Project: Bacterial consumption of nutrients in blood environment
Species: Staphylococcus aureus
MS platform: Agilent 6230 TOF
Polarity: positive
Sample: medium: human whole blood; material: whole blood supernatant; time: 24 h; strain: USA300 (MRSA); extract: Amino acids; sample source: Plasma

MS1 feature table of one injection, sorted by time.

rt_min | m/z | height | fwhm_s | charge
1.50 | 575.415 | 2.1e4 | 14 | -
1.50 | 879.282 | 1.4e4 | 22 | -
1.50 | 589.340 | 1.3e4 | 4 | -
1.50 | 584.270 | 1.2e4 | 6 | -
1.50 | 881.278 | 1.2e4 | 27 | -
1.50 | 561.401 | 1.2e4 | 7 | -
1.50 | 501.378 | 1.2e4 | 24 | -
1.50 | 827.214 | 1.1e4 | 21 | -
1.50 | 296.145 | 9.8e3 | 14 | -
1.50 | 771.152 | 9.0e3 | 19 | -
1.50 | 578.386 | 8.4e3 | 28 | -
1.52 | 176.092 | 3.2e4 | 17 | -
1.52 | 490.320 | 2.6e4 | 9 | -
1.52 | 384.343 | 2.3e4 | 4 | -
1.52 | 619.438 | 1.7e4 | 12 | -
1.52 | 298.349 | 1.7e4 | 4 | -
1.52 | 457.257 | 1.6e4 | 5 | -
1.52 | 506.478 | 1.6e4 | 22 | -
1.52 | 563.377 | 1.6e4 | 5 | -
1.52 | 481.139 | 1.5e4 | 11 | -
1.52 | 454.389 | 1.5e4 | 4 | -
1.52 | 304.302 | 1.4e4 | 10 | -
1.52 | 339.210 | 1.3e4 | 19 | -
1.52 | 113.035 | 1.3e4 | 4 | -
1.52 | 713.092 | 1.2e4 | 20 | -
1.52 | 380.341 | 1.2e4 | 30 | -
1.52 | 405.229 | 1.0e4 | 4 | -
1.52 | 141.137 | 9.3e3 | 20 | -
1.52 | 586.280 | 8.1e3 | 17 | -
1.52 | 310.214 | 7.8e3 | 7 | -
1.53 | 429.373 | 3.5e4 | 6 | -
1.53 | 651.148 | 2.3e4 | 4 | -
1.53 | 176.041 | 2.1e4 | 13 | -
1.53 | 452.376 | 1.8e4 | 5 | -
1.53 | 314.308 | 1.8e4 | 21 | -
1.53 | 230.250 | 1.8e4 | 8 | -
1.53 | 369.427 | 1.6e4 | 6 | -
1.53 | 176.135 | 1.5e4 | 9 | -
1.53 | 288.290 | 1.5e4 | 21 | -
1.53 | 645.566 | 1.5e4 | 35 | -
1.53 | 474.353 | 1.3e4 | 4 | -
1.53 | 430.384 | 1.3e4 | 7 | -
1.53 | 310.980 | 1.2e4 | 15 | -
1.53 | 228.268 | 1.1e4 | 18 | -
1.53 | 98.091 | 8.4e3 | 12 | -
1.53 | 514.307 | 8.2e3 | 8 | -
1.55 | 80.973 | 3.2e4 | 12 | -
1.55 | 360.981 | 2.6e4 | 17 | -
1.55 | 443.238 | 2.4e4 | 6 | -
1.55 | 108.083 | 2.4e4 | 29 | -
1.55 | 242.286 | 2.3e4 | 9 | -
1.55 | 280.145 | 1.9e4 | 6 | -
1.55 | 493.020 | 1.7e4 | 29 | -
1.55 | 358.170 | 1.7e4 | 4 | -
1.55 | 312.365 | 1.7e4 | 7 | -
1.55 | 200.238 | 1.3e4 | 15 | -
1.55 | 430.051 | 9.7e3 | 11 | -
1.55 | 512.138 | 9.6e3 | 13 | -
1.55 | 501.227 | 9.4e3 | 4 | -
1.55 | 472.269 | 8.3e3 | 13 | -
1.57 | 472.112 | 3.3e4 | 17 | -
1.57 | 158.095 | 2.8e4 | 11 | -
1.57 | 128.109 | 2.4e4 | 34 | -
1.57 | 175.073 | 2.4e4 | 6 | -
1.57 | 182.191 | 2.3e4 | 26 | -
1.57 | 302.308 | 2.0e4 | 6 | -
1.57 | 205.091 | 1.6e4 | 11 | -
1.57 | 456.077 | 1.6e4 | 13 | -
1.57 | 164.139 | 1.5e4 | 20 | -
1.57 | 475.111 | 1.4e4 | 5 | -
1.57 | 86.062 | 1.2e4 | 24 | -
1.57 | 142.115 | 1.1e4 | 14 | -
1.57 | 326.956 | 1.1e4 | 7 | -
1.57 | 458.072 | 1.0e4 | 12 | -
1.57 | 192.174 | 9.9e3 | 19 | -
1.57 | 206.189 | 9.8e3 | 10 | -
1.57 | 355.227 | 9.7e3 | 13 | -
1.57 | 100.988 | 9.7e3 | 8 | -
1.57 | 235.206 | 9.6e3 | 20 | -
1.57 | 263.238 | 9.2e3 | 8 | -
1.57 | 138.092 | 8.8e3 | 14 | -
1.57 | 220.203 | 8.4e3 | 6 | -
1.57 | 210.109 | 7.9e3 | 5 | -
1.57 | 521.442 | 7.2e3 | 13 | -
1.58 | 187.042 | 3.1e4 | 10 | -
1.58 | 136.113 | 2.6e4 | 27 | -
1.58 | 150.127 | 2.5e4 | 33 | -
1.58 | 133.960 | 2.5e4 | 8 | -
1.58 | 190.055 | 2.4e4 | 8 | -
1.58 | 186.010 | 1.7e4 | 7 | -
1.58 | 419.041 | 1.5e4 | 15 | -
1.58 | 144.173 | 1.4e4 | 24 | -
1.58 | 308.133 | 1.3e4 | 19 | -
1.58 | 263.115 | 1.0e4 | 6 | -
1.58 | 219.109 | 9.8e3 | 8 | -
1.58 | 424.104 | 7.5e3 | 9 | -
1.58 | 154.124 | 7.4e3 | 5 | -
1.58 | 514.132 | 6.8e3 | 4 | -
1.58 | 572.067 | 6.8e3 | 4 | -
1.58 | 677.338 | 6.6e3 | 10 | -
